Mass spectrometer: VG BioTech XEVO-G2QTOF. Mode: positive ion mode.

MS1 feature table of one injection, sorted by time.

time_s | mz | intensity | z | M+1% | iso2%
656 | 547.358 | 3.4e2 | - | - | -
656 | 181.123 | 1.6e2 | - | - | -
656 | 636.411 | 1.6e2 | - | - | -
656 | 146.983 | 1.5e2 | - | - | -
656 | 599.410 | 1.5e2 | - | - | -
656 | 97.099 | 1.4e2 | - | - | -
656 | 635.419 | 2.8e2 | - | - | -
656 | 570.454 | 2.8e2 | - | - | -
656 | 158.154 | 2.0e2 | - | - | -
656 | 235.210 | 1.5e2 | - | - | -
656 | 184.985 | 1.1e2 | - | - | -
657 | 371.255 | 3.3e2 | - | - | -
657 | 158.115 | 2.4e2 | - | - | -
657 | 182.987 | 2.4e2 | - | - | -
657 | 251.187 | 2.1e2 | - | - | -
657 | 723.467 | 1.9e2 | 1 | 55 | -
657 | 199.168 | 1.9e2 | - | - | -
657 | 483.414 | 1.7e2 | - | - | -
658 | 438.384 | 3.2e2 | - | - | -
658 | 465.384 | 3.0e2 | - | - | -
658 | 711.362 | 2.4e2 | - | - | -
658 | 241.218 | 2.2e2 | - | - | -
658 | 371.244 | 1.7e2 | - | - | -
659 | 195.123 | 1.7e2 | - | - | -
659 | 179.064 | 1.5e2 | - | - | -
659 | 327.234 | 1.4e2 | - | - | -
660 | 279.161 | 2.6e2 | - | - | -
660 | 285.242 | 1.5e2 | - | - | -
660 | 86.079 | 1.1e2 | - | - | -
661 | 207.161 | 2.5e2 | - | - | -
661 | 169.090 | 1.5e2 | - | - | -
661 | 293.204 | 1.2e2 | - | - | -
662 | 591.384 | 2.1e2 | - | - | -
662 | 415.292 | 1.6e2 | - | - | -
662 | 702.550 | 1.5e2 | - | - | -
662 | 199.174 | 1.4e2 | - | - | -
662 | 95.085 | 1.2e2 | - | - | -
663 | 136.021 | 3.4e2 | - | - | -
663 | 143.124 | 2.9e2 | - | - | -
663 | 100.075 | 2.9e2 | - | - | -
663 | 191.960 | 1.8e2 | - | - | -
663 | 297.251 | 1.7e2 | - | - | -
663 | 139.115 | 1.6e2 | - | - | -
663 | 102.075 | 1.3e2 | - | - | -
663 | 295.226 | 3.0e2 | - | - | -
663 | 187.125 | 2.8e2 | - | - | -
663 | 767.494 | 1.6e2 | - | - | -
663 | 114.091 | 1.3e2 | - | - | -
663 | 202.188 | 1.1e2 | - | - | -
664 | 142.097 | 2.8e2 | - | - | -
664 | 170.095 | 2.4e2 | - | - | -
664 | 353.200 | 2.1e2 | - | - | -
664 | 611.303 | 1.5e2 | - | - | -
664 | 679.448 | 1.3e2 | - | - | -
664 | 635.405 | 1.3e2 | - | - | -
664 | 102.093 | 1.2e2 | - | - | -
664 | 309.226 | 1.2e2 | - | - | -
665 | 153.125 | 2.8e2 | - | - | -
665 | 241.156 | 1.6e2 | - | - | -
665 | 591.375 | 1.3e2 | - | - | -
665 | 363.153 | 1.2e2 | - | - | -
666 | 235.184 | 2.4e2 | - | - | -
666 | 459.318 | 1.8e2 | - | - | -
666 | 367.182 | 1.4e2 | - | - | -
666 | 307.190 | 1.1e2 | - | - | -
668 | 293.211 | 2.2e2 | - | - | -
668 | 381.174 | 1.1e2 | - | - | -
668 | 282.286 | 2.7e2 | - | - | -
668 | 279.087 | 1.7e2 | - | - | -
668 | 503.331 | 1.5e2 | - | - | -
668 | 241.250 | 1.3e2 | - | - | -
668 | 321.135 | 1.2e2 | - | - | -
669 | 149.021 | 2.6e2 | - | - | -
669 | 289.142 | 2.2e2 | - | - | -
669 | 353.202 | 1.6e2 | - | - | -
669 | 509.176 | 1.6e2 | - | - | -
669 | 139.988 | 1.3e2 | - | - | -
669 | 255.155 | 1.2e2 | - | - | -
670 | 593.293 | 3.6e2 | - | - | -
670 | 207.158 | 3.0e2 | - | - | -
670 | 241.165 | 2.2e2 | - | - | -
670 | 335.206 | 1.9e2 | - | - | -
670 | 158.149 | 1.3e2 | - | - | -
670 | 592.264 | 3.4e2 | - | - | -
670 | 233.081 | 1.6e2 | - | - | -
671 | 351.193 | 2.0e2 | - | - | -
672 | 136.019 | 1.9e2 | - | - | -
672 | 181.123 | 1.9e2 | - | - | -
672 | 184.132 | 1.7e2 | - | - | -
672 | 496.421 | 1.5e2 | - | - | -
673 | 270.276 | 2.4e2 | - | - | -
673 | 385.270 | 2.2e2 | - | - | -
673 | 281.294 | 1.4e2 | - | - | -
673 | 159.151 | 1.2e2 | - | - | -
675 | 191.957 | 1.9e2 | - | - | -
675 | 184.987 | 1.8e2 | - | - | -
675 | 355.413 | 1.3e2 | - | - | -
676 | 254.157 | 2.4e2 | - | - | -
676 | 345.246 | 1.2e2 | - | - | -
677 | 365.170 | 2.6e2 | - | - | -
677 | 235.137 | 1.9e2 | - | - | -
677 | 103.954 | 1.6e2 | - | - | -
677 | 349.174 | 2.4e2 | - | - | -
677 | 198.146 | 2.3e2 | - | - | -
678 | 236.143 | 3.2e2 | - | - | -
678 | 423.311 | 3.1e2 | - | - | -
678 | 339.339 | 2.4e2 | - | - | -
678 | 279.094 | 2.3e2 | - | - | -
678 | 293.208 | 1.9e2 | - | - | -
678 | 212.125 | 1.6e2 | - | - | -
679 | 187.126 | 3.0e2 | - | - | -
679 | 235.182 | 2.7e2 | - | - | -
679 | 631.116 | 2.4e2 | - | - | -
679 | 207.157 | 2.3e2 | - | - | -
679 | 241.163 | 2.0e2 | - | - | -
679 | 105.108 | 1.4e2 | - | - | -
680 | 231.100 | 2.0e2 | - | - | -
680 | 114.091 | 1.8e2 | - | - | -
680 | 143.130 | 1.6e2 | - | - | -
680 | 198.151 | 2.6e2 | - | - | -
680 | 351.187 | 2.6e2 | - | - | -
680 | 367.191 | 2.5e2 | - | - | -
680 | 237.166 | 1.4e2 | - | - | -
680 | 102.090 | 1.3e2 | - | - | -
680 | 383.186 | 1.3e2 | - | - | -
681 | 413.170 | 2.4e2 | - | - | -
681 | 189.960 | 1.9e2 | - | - | -
681 | 381.157 | 1.3e2 | - | - | -
682 | 565.145 | 2.9e2 | - | - | -
682 | 541.218 | 1.2e2 | - | - | -
683 | 365.164 | 3.1e2 | - | - | -
683 | 234.963 | 2.9e2 | - | - | -
683 | 140.108 | 1.8e2 | - | - | -
683 | 633.106 | 1.2e2 | - | - | -
683 | 369.195 | 1.1e2 | - | - | -
684 | 607.309 | 2.6e2 | - | - | -
684 | 182.191 | 1.6e2 | - | - | -
684 | 527.231 | 1.2e2 | - | - | -
684 | 200.126 | 1.2e2 | - | - | -
685 | 70.065 | 1.7e2 | - | - | -
685 | 283.262 | 1.5e2 | - | - | -
685 | 198.147 | 1.4e2 | - | - | -
685 | 526.225 | 1.2e2 | - | - | -
685 | 383.171 | 1.2e2 | - | - | -
685 | 565.155 | 2.8e2 | - | - | -
685 | 233.076 | 2.2e2 | - | - | -
685 | 187.130 | 1.6e2 | - | - | -
686 | 143.125 | 3.7e2 | - | - | -
686 | 289.145 | 3.0e2 | - | - | -
686 | 236.961 | 3.0e2 | - | - | -
686 | 235.179 | 2.6e2 | - | - | -
686 | 633.118 | 1.8e2 | - | - | -
686 | 136.021 | 1.6e2 | - | - | -
686 | 424.308 | 1.2e2 | - | - | -
687 | 129.109 | 2.1e2 | - | - | -
687 | 367.197 | 1.9e2 | - | - | -
687 | 295.221 | 1.4e2 | - | - | -
687 | 279.237 | 1.4e2 | - | - | -
687 | 336.047 | 1.4e2 | - | - | -
687 | 526.233 | 1.9e2 | - | - | -
687 | 103.955 | 1.7e2 | - | - | -
687 | 578.349 | 1.3e2 | - | - | -
688 | 231.093 | 1.1e2 | - | - | -
689 | 354.413 | 3.0e2 | - | - | -
689 | 523.856 | 2.5e2 | - | - | -
689 | 493.322 | 1.7e2 | - | - | -
689 | 471.804 | 1.3e2 | - | - | -
691 | 513.301 | 3.0e2 | 2 | 39 | -
691 | 899.599 | 2.6e2 | - | - | -
691 | 986.662 | 2.6e2 | - | - | -
691 | 876.664 | 1.4e2 | - | - | -
691 | 490.785 | 1.2e2 | - | - | -
692 | 853.588 | 3.5e2 | - | - | -
692 | 679.465 | 3.1e2 | - | - | -
692 | 723.472 | 2.9e2 | - | - | -
692 | 832.634 | 2.8e2 | - | - | -
692 | 656.537 | 2.7e2 | - | - | -
692 | 523.846 | 2.0e2 | - | - | -
692 | 920.702 | 1.9e2 | - | - | -
692 | 86.080 | 1.8e2 | - | - | -
692 | 136.017 | 1.5e2 | - | - | -
693 | 744.585 | 3.5e2 | - | - | -
693 | 810.522 | 3.2e2 | 1 | 75 | -
693 | 788.621 | 2.3e2 | - | - | -
693 | 171.144 | 2.3e2 | - | - | -
693 | 557.324 | 1.6e2 | - | - | -
693 | 122.922 | 1.5e2 | - | - | -
693 | 189.959 | 1.3e2 | - | - | -
694 | 468.275 | 2.1e2 | - | - | -
694 | 129.108 | 1.3e2 | - | - | -
694 | 212.131 | 1.2e2 | - | - | -
694 | 512.805 | 3.6e2 | - | - | -
694 | 338.343 | 3.5e2 | - | - | -
694 | 501.847 | 2.3e2 | - | - | -
694 | 524.457 | 1.8e2 | - | - | -
694 | 222.851 | 1.4e2 | - | - | -
694 | 552.476 | 1.2e2 | - | - | -
695 | 568.467 | 2.9e2 | - | - | -
695 | 767.516 | 2.8e2 | - | - | -
695 | 785.457 | 2.6e2 | - | - | -
695 | 766.536 | 2.2e2 | - | - | -
695 | 723.492 | 1.8e2 | - | - | -
695 | 679.444 | 1.7e2 | - | - | -
695 | 568.491 | 1.6e2 | - | - | -
695 | 535.314 | 1.5e2 | - | - | -
695 | 139.912 | 1.5e2 | - | - | -
696 | 365.176 | 2.8e2 | - | - | -
696 | 279.096 | 2.5e2 | - | - | -
696 | 129.065 | 1.3e2 | - | - | -
696 | 524.441 | 2.3e2 | - | - | -
696 | 556.320 | 1.8e2 | - | - | -
696 | 855.563 | 1.7e2 | - | - | -
696 | 525.457 | 1.2e2 | - | - | -
697 | 236.965 | 3.2e2 | - | - | -
697 | 766.507 | 2.9e2 | - | - | -
697 | 369.195 | 1.4e2 | - | - | -
697 | 465.330 | 1.1e2 | - | - | -
698 | 202.182 | 3.4e2 | - | - | -
698 | 354.408 | 2.9e2 | - | - | -
698 | 399.183 | 1.3e2 | - | - | -
698 | 158.154 | 1.3e2 | - | - | -
698 | 114.092 | 1.2e2 | - | - | -
699 | 363.164 | 2.3e2 | - | - | -
699 | 136.021 | 2.2e2 | - | - | -
699 | 233.081 | 2.0e2 | - | - | -
700 | 207.161 | 3.4e2 | - | - | -
700 | 222.848 | 1.8e2 | - | - | -
700 | 275.123 | 1.7e2 | - | - | -
700 | 226.168 | 1.5e2 | - | - | -
700 | 321.141 | 1.1e2 | - | - | -
701 | 234.966 | 2.0e2 | - | - | -
701 | 281.246 | 1.8e2 | - | - | -
701 | 541.218 | 1.3e2 | - | - | -
701 | 589.402 | 3.5e2 | - | - | -
701 | 363.155 | 3.3e2 | - | - | -
701 | 809.527 | 3.1e2 | - | - | -
701 | 458.271 | 2.4e2 | - | - | -
701 | 399.191 | 2.0e2 | - | - | -
701 | 415.194 | 1.6e2 | - | - | -
701 | 351.206 | 1.5e2 | - | - | -
701 | 142.098 | 1.3e2 | - | - | -
701 | 854.565 | 1.3e2 | - | - | -
702 | 100.076 | 1.8e2 | - | - | -
702 | 279.228 | 1.7e2 | - | - | -
702 | 898.600 | 1.2e2 | - | - | -
702 | 112.088 | 2.6e2 | - | - | -
702 | 236.144 | 2.5e2 | - | - | -
702 | 431.190 | 1.4e2 | - | - | -
702 | 422.295 | 1.2e2 | - | - | -
703 | 441.303 | 1.4e2 | - | - | -
704 | 633.444 | 2.5e2 | - | - | -
704 | 422.309 | 1.8e2 | - | - | -
704 | 457.332 | 1.8e2 | - | - | -
705 | 351.192 | 3.6e2 | - | - | -
705 | 365.156 | 2.4e2 | - | - | -
705 | 212.128 | 1.3e2 | - | - | -
705 | 897.584 | 1.2e2 | - | - | -
705 | 637.406 | 3.7e2 | 1 | 42 | -
705 | 187.128 | 2.4e2 | - | - | -
705 | 501.344 | 1.6e2 | - | - | -
705 | 379.148 | 1.5e2 | - | - | -
705 | 383.181 | 1.4e2 | - | - | -
705 | 639.424 | 1.2e2 | - | - | -
705 | 638.402 | 1.1e2 | - | - | -
707 | 234.960 | 2.3e2 | - | - | -
707 | 279.098 | 1.8e2 | - | - | -
707 | 350.180 | 1.6e2 | - | - | -
707 | 184.133 | 1.5e2 | - | - | -
708 | 837.509 | 1.3e2 | - | - | -
708 | 148.936 | 1.2e2 | - | - | -
708 | 202.180 | 3.0e2 | - | - | -
708 | 637.394 | 2.2e2 | - | - | -
708 | 103.955 | 1.2e2 | - | - | -
708 | 114.091 | 1.2e2 | - | - | -
709 | 525.224 | 3.7e2 | - | - | -
709 | 122.920 | 2.2e2 | - | - | -
709 | 70.065 | 1.6e2 | - | - | -
709 | 235.178 | 1.4e2 | - | - | -
709 | 277.108 | 1.3e2 | - | - | -
709 | 399.182 | 1.3e2 | - | - | -
709 | 102.089 | 1.2e2 | - | - | -
709 | 565.162 | 1.2e2 | - | - | -
709 | 351.200 | 2.3e2 | - | - | -
709 | 385.197 | 1.3e2 | - | - | -
710 | 369.200 | 1.6e2 | - | - | -
710 | 277.097 | 1.2e2 | - | - | -
710 | 638.420 | 1.1e2 | - | - | -
711 | 231.099 | 3.5e2 | - | - | -
711 | 112.087 | 2.4e2 | - | - | -
711 | 233.078 | 2.2e2 | - | - | -
711 | 336.203 | 1.3e2 | - | - | -
711 | 441.266 | 1.1e2 | - | - | -
711 | 170.100 | 1.5e2 | - | - | -
711 | 570.850 | 1.5e2 | - | - | -
712 | 353.215 | 1.9e2 | - | - | -
712 | 441.254 | 1.6e2 | - | - | -
713 | 207.160 | 2.3e2 | - | - | -
713 | 537.868 | 2.8e2 | 2 | 48 | -
713 | 527.315 | 2.4e2 | - | - | -
713 | 592.362 | 1.3e2 | - | - | -
714 | 363.161 | 2.8e2 | - | - | -
714 | 111.019 | 2.7e2 | - | - | -
714 | 182.189 | 2.5e2 | - | - | -
714 | 515.854 | 2.4e2 | 2 | 76 | -
714 | 189.960 | 1.5e2 | - | - | -
716 | 570.345 | 3.2e2 | - | - | -
716 | 235.181 | 1.8e2 | - | - | -
716 | 184.984 | 1.6e2 | - | - | -
716 | 132.138 | 1.2e2 | - | - | -
716 | 548.834 | 3.7e2 | 1 | 19 | -
716 | 1013.689 | 2.0e2 | 1 | 68 | -
716 | 198.148 | 1.9e2 | - | - | -
716 | 772.628 | 1.6e2 | - | - | -
717 | 254.156 | 3.6e2 | - | - | -
717 | 143.127 | 3.4e2 | - | - | -
717 | 381.165 | 2.5e2 | - | - | -
717 | 661.485 | 2.4e2 | - | - | -
717 | 178.951 | 1.8e2 | - | - | -
717 | 251.187 | 1.5e2 | - | - | -
717 | 275.126 | 2.8e2 | - | - | -
717 | 365.181 | 2.3e2 | - | - | -
717 | 505.299 | 2.2e2 | - | - | -
717 | 354.421 | 1.7e2 | - | - | -
717 | 570.843 | 1.2e2 | - | - | -
718 | 684.574 | 1.6e2 | 1 | 59 | -
718 | 236.144 | 1.6e2 | - | - | -
718 | 571.341 | 1.4e2 | - | - | -
718 | 927.607 | 1.2e2 | - | - | -
718 | 88.078 | 1.1e2 | - | - | -
719 | 170.093 | 2.7e2 | - | - | -
719 | 596.512 | 2.7e2 | - | - | -
719 | 640.541 | 2.3e2 | - | - | -
719 | 795.546 | 1.8e2 | - | - | -
719 | 728.580 | 1.7e2 | - | - | -
719 | 482.297 | 1.6e2 | - | - | -
719 | 277.107 | 1.6e2 | - | - | -
719 | 684.550 | 1.5e2 | - | - | -
719 | 882.612 | 2.6e2 | - | - | -
719 | 354.411 | 2.6e2 | - | - | -
719 | 927.645 | 1.4e2 | - | - | -
720 | 574.416 | 2.0e2 | - | - | -
720 | 139.913 | 1.6e2 | - | - | -
720 | 413.178 | 1.2e2 | - | - | -
720 | 136.019 | 2.4e2 | - | - | -
720 | 122.924 | 1.9e2 | - | - | -
720 | 279.100 | 1.8e2 | - | - | -
720 | 251.182 | 1.8e2 | - | - | -
720 | 663.473 | 1.3e2 | - | - | -
720 | 493.840 | 1.3e2 | - | - | -
720 | 369.192 | 1.1e2 | - | - | -
721 | 793.528 | 3.1e2 | - | - | -
721 | 530.395 | 2.5e2 | - | - | -
721 | 233.085 | 1.6e2 | - | - | -
721 | 536.483 | 1.3e2 | - | - | -
721 | 485.364 | 2.8e2 | - | - | -
721 | 429.237 | 2.0e2 | - | - | -
722 | 365.161 | 2.2e2 | - | - | -
722 | 233.076 | 1.8e2 | - | - | -
722 | 108.904 | 1.2e2 | - | - | -
724 | 529.397 | 2.7e2 | - | - | -
724 | 236.963 | 2.6e2 | - | - | -
724 | 337.210 | 1.9e2 | - | - | -
724 | 275.127 | 1.2e2 | - | - | -
724 | 236.141 | 2.4e2 | - | - | -
725 | 170.096 | 2.1e2 | - | - | -
725 | 185.117 | 1.6e2 | - | - | -
726 | 365.176 | 3.2e2 | - | - | -
726 | 485.356 | 2.7e2 | 1 | 50 | -
726 | 100.076 | 2.2e2 | - | - | -
726 | 363.148 | 1.3e2 | - | - | -
726 | 142.097 | 1.2e2 | - | - | -
726 | 189.961 | 2.9e2 | - | - | -
726 | 347.188 | 1.6e2 | - | - | -
726 | 441.322 | 1.5e2 | - | - | -
727 | 233.079 | 3.4e2 | - | - | -
727 | 353.202 | 2.9e2 | - | - | -
727 | 350.185 | 1.4e2 | - | - | -
727 | 200.158 | 1.4e2 | - | - | -
727 | 207.163 | 1.2e2 | - | - | -
728 | 428.377 | 2.4e2 | - | - | -
728 | 231.096 | 2.0e2 | - | - | -
728 | 353.217 | 1.7e2 | - | - | -
728 | 399.198 | 1.5e2 | - | - | -
728 | 86.081 | 1.3e2 | - | - | -
728 | 365.155 | 1.1e2 | - | - | -
728 | 369.200 | 1.6e2 | - | - | -
728 | 441.263 | 1.4e2 | - | - | -
728 | 749.507 | 1.2e2 | - | - | -
729 | 413.188 | 1.8e2 | - | - | -
729 | 284.327 | 1.2e2 | - | - | -
729 | 273.163 | 1.2e2 | - | - | -
730 | 525.225 | 3.2e2 | 1 | 29 | -
730 | 200.165 | 3.0e2 | - | - | -
732 | 170.097 | 2.5e2 | - | - | -
732 | 381.166 | 2.1e2 | - | - | -
732 | 321.143 | 1.3e2 | - | - | -
732 | 235.186 | 1.2e2 | - | - | -
732 | 251.185 | 1.2e2 | - | - | -
732 | 121.061 | 1.1e2 | - | - | -
732 | 182.188 | 2.1e2 | - | - | -
